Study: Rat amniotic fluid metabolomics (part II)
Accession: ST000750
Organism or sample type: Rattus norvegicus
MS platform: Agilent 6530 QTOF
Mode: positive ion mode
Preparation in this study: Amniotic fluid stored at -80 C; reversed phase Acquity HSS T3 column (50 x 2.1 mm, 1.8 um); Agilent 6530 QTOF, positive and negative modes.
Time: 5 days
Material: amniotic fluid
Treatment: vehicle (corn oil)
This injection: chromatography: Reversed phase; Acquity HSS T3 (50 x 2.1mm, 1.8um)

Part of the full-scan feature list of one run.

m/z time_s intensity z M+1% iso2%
147.953 1725 2.8e3 - - -
818.613 1725 2.7e3 - - -
826.697 1725 5.7e3 - - -
337.236 1726 1.8e3 - - -
97.972 1726 1.8e3 - - -
133.971 1727 2.1e3 - - -
136.064 1727 2.0e3 - - -
239.150 1727 1.8e3 - - -
170.991 1727 1.9e3 - - -
168.016 1728 2.0e3 - - -
395.222 1728 1.7e3 - - -
117.956 1729 2.8e3 - - -
144.065 1729 2.6e3 - - -
178.950 1729 2.2e3 - - -
188.976 1729 3.8e3 - - -
182.973 1730 3.3e3 - - -
818.617 1730 3.3e3 1 33 -
337.233 1731 1.7e3 - - -
448.356 1731 2.6e3 2 59 -
817.612 1732 4.7e3 - - -
720.578 1732 4.3e3 - - -
801.695 1732 2.1e3 - - -
719.574 1733 6.8e3 - - -
157.084 1733 2.3e3 - - -
169.100 1733 1.7e3 - - -
167.063 1734 5.3e3 - - -
290.936 1734 2.0e3 - - -
147.952 1734 3.4e3 - - -
295.194 1734 3.3e3 - - -
874.730 1734 1.8e3 - - -
147.978 1734 1.7e3 - - -
323.228 1735 2.1e3 - - -
168.016 1735 1.9e3 - - -
253.152 1735 1.7e3 - - -
210.009 1736 1.8e3 - - -
337.238 1736 1.7e3 - - -
143.028 1736 2.6e3 - - -
182.970 1737 3.3e3 - - -
305.019 1737 2.3e3 - - -
270.936 1737 1.9e3 - - -
161.971 1737 1.7e3 - - -
185.111 1738 4.7e3 - - -
338.342 1738 1.7e3 - - -
147.979 1741 1.8e3 - - -
128.984 1741 2.8e3 - - -
147.957 1743 3.1e3 - - -
290.932 1743 1.9e3 - - -
876.733 1743 1.7e3 - - -
855.733 1744 5.2e3 - - -
151.035 1744 1.7e3 - - -
205.987 1744 2.0e3 - - -
337.235 1744 1.8e3 - - -
167.065 1746 5.8e3 - - -
395.223 1747 1.7e3 1 29 -
143.029 1748 2.7e3 - - -
146.958 1749 2.1e3 - - -
323.232 1752 2.3e3 - - -
309.213 1752 2.3e3 - - -
178.950 1753 2.1e3 - - -
182.973 1754 3.7e3 - - -
128.981 1754 2.7e3 - - -
393.298 1754 2.0e3 - - -
290.932 1756 1.9e3 - - -
147.952 1757 3.3e3 - - -
133.972 1757 2.1e3 - - -
239.150 1757 1.9e3 - - -
295.194 1758 3.1e3 - - -
270.932 1758 2.0e3 - - -
323.227 1759 2.1e3 - - -
337.232 1759 1.7e3 - - -
127.981 1760 6.3e3 - - -
147.979 1761 1.7e3 - - -
290.937 1762 1.7e3 - - -
144.066 1763 2.3e3 - - -
171.100 1763 1.7e3 - - -
133.973 1764 1.7e3 - - -
178.951 1764 2.4e3 - - -
255.944 1765 1.9e3 - - -
276.945 1765 1.7e3 - - -
214.985 1765 2.0e3 - - -
170.992 1766 1.8e3 - - -
900.727 1766 5.7e3 - - -
147.957 1768 2.8e3 - - -
305.019 1768 2.4e3 - - -
147.952 1769 2.9e3 - - -
393.297 1770 1.9e3 - - -
290.935 1770 1.7e3 - - -
267.166 1770 1.7e3 - - -
142.028 1771 1.9e3 - - -
229.945 1772 2.8e3 - - -
146.956 1772 2.1e3 - - -
891.735 1772 1.9e3 - - -
894.709 1774 3.6e3 - - -
229.942 1774 2.8e3 - - -
926.729 1774 2.1e3 - - -
188.977 1774 3.4e3 - - -
136.064 1774 1.8e3 - - -
147.952 1775 3.2e3 - - -
168.016 1775 2.0e3 - - -
773.660 1776 1.7e3 - - -
239.148 1776 1.7e3 - - -
143.029 1778 3.1e3 - - -
127.956 1779 8.2e3 - - -
188.974 1779 3.4e3 - - -
143.027 1779 2.5e3 - - -
323.227 1779 2.2e3 - - -
169.082 1779 2.3e3 - - -
214.982 1781 2.0e3 - - -
127.980 1781 5.6e3 - - -
305.000 1781 2.2e3 - - -
270.936 1782 1.7e3 - - -
158.997 1784 3.0e3 - - -
229.945 1784 2.9e3 - - -
144.453 1784 1.7e3 - - -
127.957 1786 7.0e3 - - -
182.975 1786 3.2e3 - - -
337.236 1786 1.7e3 - - -
365.263 1786 1.7e3 - - -
239.153 1789 1.7e3 - - -
336.223 1790 2.7e3 - - -
170.990 1790 1.7e3 - - -
393.298 1791 2.3e3 1 31 -
133.970 1792 1.8e3 - - -
147.956 1792 3.1e3 - - -
117.955 1792 2.0e3 - - -
158.994 1793 2.7e3 - - -
127.956 1793 7.6e3 - - -
127.981 1794 6.5e3 - - -
305.017 1795 2.4e3 - - -
